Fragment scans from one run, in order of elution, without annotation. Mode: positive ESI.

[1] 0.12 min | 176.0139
55.935, 40 / 68.967, 4 / 72.938, 6 / 78.998, 10 / 88.969, 7 / 90.948, 6 / 97.008, 42 / 102.055, 5 / 106.993, 49 / 125.003, 100 / 125.961, 6 / 128.951, 23 / 130.065, 3 / 135.946, 13 / 146.962, 15 / 153.956, 4 / 158.003, 19 / 158.961, 4 / 176.014, 12

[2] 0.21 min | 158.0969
53.040, 7 / 54.948, 4 / 55.935, 42 / 70.943, 7 / 72.938, 6 / 78.998, 16 / 90.948, 4 / 95.050, 7 / 95.086, 4 / 97.008, 69 / 106.993, 47 / 111.969, 10 / 125.003, 100 / 125.962, 4 / 128.951, 12 / 129.979, 5 / 135.946, 6 / 141.018, 6 / 146.962, 7 / 153.956, 6 / 158.097, 84

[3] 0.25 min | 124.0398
96.045, 19 / 112.040, 20 / 117.146, 4 / 124.040, 100

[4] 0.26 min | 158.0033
53.040, 9 / 55.935, 27 / 70.943, 6 / 72.938, 3 / 78.998, 11 / 90.948, 4 / 95.050, 7 / 97.008, 66 / 106.993, 47 / 111.969, 11 / 125.003, 100 / 128.951, 7 / 129.979, 3 / 135.946, 5 / 146.961, 7

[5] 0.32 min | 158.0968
53.040, 9 / 54.948, 4 / 55.935, 38 / 70.943, 6 / 72.938, 7 / 78.998, 13 / 88.969, 3 / 90.948, 4 / 95.050, 6 / 95.086, 3 / 97.008, 62 / 106.992, 46 / 111.969, 8 / 125.003, 100 / 125.961, 3 / 128.951, 11 / 129.979, 5 / 135.946, 6 / 141.019, 4 / 146.961, 8 / 153.956, 3 / 158.097, 72

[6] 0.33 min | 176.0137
55.935, 30 / 72.938, 5 / 78.998, 11 / 88.969, 5 / 90.948, 4 / 97.008, 50 / 102.055, 4 / 106.992, 49 / 107.951, 3 / 125.003, 100 / 125.961, 5 / 128.951, 18 / 135.946, 8 / 146.961, 14 / 153.956, 5 / 158.003, 24 / 158.962, 4 / 176.013, 13

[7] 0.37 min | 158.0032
53.040, 9 / 54.948, 4 / 55.935, 23 / 70.943, 6 / 72.938, 4 / 78.998, 13 / 88.953, 4 / 95.050, 6 / 97.008, 65 / 106.992, 45 / 111.969, 11 / 125.003, 100 / 128.951, 7 / 129.979, 5 / 135.946, 5 / 146.961, 6

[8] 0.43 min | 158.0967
53.040, 10 / 54.948, 4 / 55.935, 39 / 70.943, 6 / 72.938, 6 / 78.998, 14 / 88.953, 3 / 88.969, 3 / 90.948, 4 / 95.050, 6 / 95.086, 4 / 97.008, 63 / 106.992, 49 / 111.969, 10 / 125.003, 100 / 128.951, 10 / 129.979, 4 / 135.945, 5 / 141.001, 3 / 141.018, 4 / 146.962, 8 / 153.956, 4 / 158.097, 77

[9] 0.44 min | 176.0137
55.935, 27 / 72.938, 5 / 78.998, 10 / 88.969, 5 / 90.949, 4 / 97.008, 46 / 106.992, 50 / 107.951, 3 / 125.003, 100 / 125.961, 3 / 128.951, 19 / 135.946, 8 / 146.961, 9 / 153.956, 3 / 158.003, 23 / 158.961, 3 / 176.014, 14

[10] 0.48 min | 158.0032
53.040, 9 / 55.935, 28 / 70.943, 6 / 72.938, 5 / 78.998, 14 / 95.050, 5 / 97.008, 67 / 106.992, 45 / 111.969, 12 / 125.003, 100 / 128.951, 8 / 129.979, 5 / 135.946, 5 / 141.001, 4 / 146.962, 5 / 153.956, 3

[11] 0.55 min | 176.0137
55.935, 25 / 78.998, 10 / 88.969, 5 / 90.948, 4 / 97.008, 45 / 106.992, 50 / 107.951, 4 / 125.003, 100 / 125.961, 4 / 128.951, 14 / 135.945, 7 / 146.961, 13 / 153.956, 5 / 158.003, 27 / 176.014, 14

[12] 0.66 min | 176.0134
55.935, 40 / 56.966, 4 / 69.001, 5 / 72.938, 4 / 78.997, 11 / 88.969, 7 / 97.008, 41 / 106.992, 49 / 125.003, 100 / 125.961, 3 / 128.951, 21 / 130.017, 8 / 130.065, 4 / 135.945, 12 / 146.961, 15 / 153.956, 7 / 158.003, 22 / 158.961, 5 / 176.013, 12

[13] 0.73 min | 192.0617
68.968, 4 / 68.983, 4 / 82.014, 7 / 86.993, 10 / 100.025, 19 / 105.004, 13 / 110.009, 12 / 118.035, 6 / 123.928, 5 / 124.922, 20 / 128.019, 100 / 146.030, 16 / 151.036, 3 / 171.207, 3

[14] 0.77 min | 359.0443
53.970, 1 / 62.982, 23 / 96.922, 6 / 122.004, 1 / 122.924, 2 / 132.003, 9 / 138.053, 2 / 146.019, 5 / 160.035, 2 / 189.061, 2 / 199.990, 10 / 204.025, 6 / 226.007, 3 / 232.896, 2 / 255.032, 5 / 257.048, 3 / 269.048, 26 / 287.058, 4 / 301.040, 7 / 359.043, 100

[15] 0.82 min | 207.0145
80.948, 78 / 122.925, 13 / 130.073, 7 / 207.014, 100

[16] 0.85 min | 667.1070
74.007, 5 / 87.987, 5 / 100.084, 6 / 139.935, 7 / 315.080, 43 / 331.054, 18 / 339.885, 6 / 375.017, 93 / 429.654, 5 / 633.901, 8 / 667.106, 100

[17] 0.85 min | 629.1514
62.983, 6 / 132.003, 11 / 138.052, 3 / 146.019, 4 / 175.045, 4 / 203.077, 6 / 204.024, 13 / 233.050, 4 / 279.057, 8 / 315.080, 15 / 337.061, 100 / 629.151, 32

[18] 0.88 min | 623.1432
53.904, 4 / 56.966, 30 / 68.098, 13 / 68.102, 6 / 71.952, 4 / 129.851, 4 / 225.055, 14 / 243.065, 13 / 258.827, 5 / 269.044, 7 / 287.054, 19 / 305.066, 13 / 331.053, 100 / 401.006, 5 / 471.971, 4 / 608.248, 6 / 623.134, 27

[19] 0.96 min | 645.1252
353.035, 100 / 645.124, 13

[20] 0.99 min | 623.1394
56.966, 47 / 125.108, 4 / 142.018, 4 / 164.023, 5 / 181.065, 4 / 183.043, 4 / 199.075, 8 / 201.055, 4 / 225.055, 18 / 243.065, 21 / 261.076, 3 / 269.044, 10 / 287.054, 46 / 305.066, 14 / 331.052, 100 / 511.754, 3 / 623.134, 54

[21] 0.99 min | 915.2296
56.966, 14 / 225.055, 8 / 243.065, 11 / 269.045, 5 / 287.054, 18 / 305.066, 4 / 331.051, 100 / 623.135, 26

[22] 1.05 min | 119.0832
55.055, 7 / 56.058, 18 / 72.081, 28 / 73.085, 100

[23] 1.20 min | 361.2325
60.082, 24 / 85.029, 75 / 145.049, 9 / 204.123, 100 / 361.234, 6

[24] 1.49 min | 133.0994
69.070, 3 / 70.074, 15 / 86.097, 22 / 87.100, 100

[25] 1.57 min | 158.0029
53.039, 7 / 55.935, 6 / 78.998, 12 / 95.050, 4 / 97.008, 60 / 106.992, 43 / 111.968, 5 / 125.003, 100

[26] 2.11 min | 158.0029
53.039, 8 / 55.935, 8 / 70.942, 4 / 78.998, 14 / 84.081, 4 / 95.050, 4 / 97.008, 61 / 106.992, 45 / 111.969, 6 / 125.003, 100

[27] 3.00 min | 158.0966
53.040, 9 / 55.935, 15 / 70.942, 4 / 78.998, 15 / 95.050, 6 / 95.086, 3 / 97.008, 65 / 106.992, 46 / 111.969, 7 / 125.003, 100 / 128.951, 4 / 129.979, 5 / 141.018, 3 / 146.961, 3 / 158.097, 61

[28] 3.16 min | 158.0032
53.039, 10 / 55.935, 10 / 70.943, 3 / 78.998, 15 / 95.050, 7 / 97.008, 67 / 106.993, 45 / 111.969, 9 / 125.003, 100 / 141.001, 3 / 158.003, 3

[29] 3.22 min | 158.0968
53.040, 8 / 55.935, 13 / 70.943, 5 / 78.998, 12 / 95.050, 5 / 95.086, 3 / 97.008, 64 / 106.992, 46 / 111.969, 6 / 125.003, 100 / 128.951, 3 / 135.945, 3 / 141.018, 3 / 158.097, 59

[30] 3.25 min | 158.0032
53.040, 8 / 54.948, 3 / 55.935, 11 / 70.943, 4 / 78.998, 13 / 95.050, 6 / 97.008, 64 / 106.992, 45 / 111.969, 7 / 125.003, 100 / 128.951, 3

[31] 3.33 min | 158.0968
53.040, 9 / 54.948, 3 / 55.935, 14 / 70.943, 6 / 72.938, 4 / 78.998, 16 / 88.953, 3 / 95.050, 6 / 95.086, 4 / 97.008, 64 / 106.992, 51 / 111.969, 6 / 125.003, 100 / 128.951, 5 / 129.979, 3 / 141.018, 4 / 146.962, 4 / 158.097, 62

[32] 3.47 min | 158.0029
53.039, 7 / 55.935, 9 / 70.942, 5 / 78.998, 13 / 95.050, 5 / 97.008, 58 / 106.992, 44 / 111.969, 8 / 125.003, 100

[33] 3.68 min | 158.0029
53.039, 9 / 55.935, 9 / 70.942, 5 / 78.998, 12 / 95.050, 4 / 97.008, 59 / 106.992, 44 / 111.969, 7 / 125.003, 100 / 129.979, 4

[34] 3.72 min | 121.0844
61.040, 20 / 91.055, 7 / 93.070, 10 / 94.074, 9 / 95.050, 6 / 104.058, 22 / 121.084, 100

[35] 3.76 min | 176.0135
55.935, 11 / 78.998, 11 / 97.008, 45 / 106.992, 47 / 125.003, 100 / 128.951, 6 / 135.945, 4 / 146.961, 3 / 158.003, 31 / 176.014, 13

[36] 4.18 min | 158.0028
53.039, 5 / 55.935, 7 / 78.998, 13 / 95.050, 3 / 97.008, 61 / 106.992, 45 / 111.969, 4 / 125.003, 100

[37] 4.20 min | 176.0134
55.935, 8 / 78.997, 11 / 97.008, 47 / 102.055, 4 / 106.992, 42 / 125.003, 100 / 128.951, 4 / 158.003, 24 / 176.013, 13

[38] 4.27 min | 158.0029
53.039, 5 / 55.935, 6 / 78.998, 12 / 95.049, 3 / 97.008, 65 / 106.992, 48 / 125.002, 100

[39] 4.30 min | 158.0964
53.039, 4 / 55.935, 11 / 78.998, 12 / 95.050, 3 / 97.008, 65 / 106.992, 42 / 125.003, 100 / 141.018, 3 / 158.096, 53

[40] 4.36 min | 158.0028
53.039, 3 / 55.935, 6 / 78.998, 12 / 95.049, 3 / 97.008, 67 / 106.992, 43 / 113.030, 5 / 125.002, 100

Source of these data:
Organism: Mus musculus domesticus
MS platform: Q Exactive
Material: serum
Dataset: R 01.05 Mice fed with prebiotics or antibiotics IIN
